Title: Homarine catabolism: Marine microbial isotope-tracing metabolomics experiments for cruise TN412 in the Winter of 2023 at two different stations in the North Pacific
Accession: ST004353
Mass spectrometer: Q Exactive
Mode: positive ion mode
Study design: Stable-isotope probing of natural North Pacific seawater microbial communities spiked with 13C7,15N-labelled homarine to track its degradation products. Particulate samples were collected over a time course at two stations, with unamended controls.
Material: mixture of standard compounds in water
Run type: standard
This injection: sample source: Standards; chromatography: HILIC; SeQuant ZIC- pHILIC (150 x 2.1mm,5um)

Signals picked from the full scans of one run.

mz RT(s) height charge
380.107 580 8.7e4 1
257.153 580 7.0e4 -
315.158 580 6.2e4 -
527.171 580 4.4e4 -
234.185 580 3.7e4 -
121.084 580 3.5e4 -
506.217 580 2.7e4 -
186.091 580 2.7e4 -
358.125 581 1.6e5 1
517.169 581 4.6e4 -
445.166 581 3.6e4 -
140.997 581 2.9e4 -
342.152 582 5.5e4 -
159.077 582 2.8e4 -
304.248 582 2.4e4 -
322.055 583 1.8e5 -
73.066 583 3.7e4 -
589.172 583 2.6e4 -
123.117 583 2.4e4 -
105.070 584 6.1e4 -
328.063 584 4.2e4 -
101.026 585 4.8e4 -
157.029 585 2.6e4 -
135.030 586 1.6e5 -
388.122 586 1.5e5 -
187.144 586 4.0e4 -
110.035 586 3.9e4 -
153.041 586 3.8e4 -
82.066 586 2.5e4 -
91.055 587 1.5e5 -
96.045 587 1.3e5 -
153.054 587 9.6e4 -
387.088 587 5.9e4 -
83.038 587 3.4e4 -
72.045 587 3.2e4 -
160.023 587 3.0e4 -
111.117 587 2.6e4 -
164.136 588 3.0e4 -
165.071 588 6.9e4 -
347.108 588 4.5e4 -
221.024 588 3.4e4 -
83.018 588 2.9e4 -
353.936 588 2.6e4 -
60.065 589 1.1e5 -
389.123 590 4.7e4 -
180.045 590 4.5e4 -
150.027 590 3.4e4 -
329.280 590 3.1e4 -
90.526 591 3.1e4 -
291.069 591 3.0e4 -
231.983 592 3.9e4 -
227.018 592 2.8e4 -
222.953 593 3.4e4 -
89.060 593 2.7e4 -
123.067 594 2.2e5 -
85.077 594 1.7e5 -
136.087 594 1.6e5 -
89.072 594 1.4e5 -
156.077 594 1.4e5 -
128.082 594 1.3e5 -
87.092 594 1.2e5 -
114.067 594 1.1e5 -
137.046 594 9.1e4 -
165.114 594 9.0e4 -
127.087 594 8.9e4 -
108.056 594 7.9e4 -
129.066 594 7.7e4 -
176.093 594 7.6e4 -
109.076 594 6.7e4 -
173.082 594 5.1e4 -
69.045 594 4.4e4 -
117.103 594 4.2e4 -
114.055 594 3.9e4 -
141.114 594 3.9e4 -
120.056 594 3.7e4 -
127.062 594 3.3e4 -
137.984 594 3.2e4 -
230.248 594 2.8e4 -
170.129 594 2.5e4 -
143.049 595 1.2e5 -
116.002 595 5.1e4 -
105.045 595 2.8e4 -
123.007 596 3.9e4 -
97.040 596 3.7e4 -
240.022 596 3.4e4 -
141.005 596 2.7e4 -
117.066 597 2.1e5 -
138.066 597 1.3e5 -
152.082 597 1.2e5 -
150.078 597 1.1e5 -
166.098 597 1.1e5 -
100.040 597 9.5e4 -
111.092 597 9.2e4 -
268.104 597 7.8e4 -
87.056 597 7.4e4 -
100.051 597 7.0e4 -
236.114 597 6.0e4 -
213.094 597 5.9e4 -
125.090 597 4.0e4 -
91.051 597 3.8e4 -
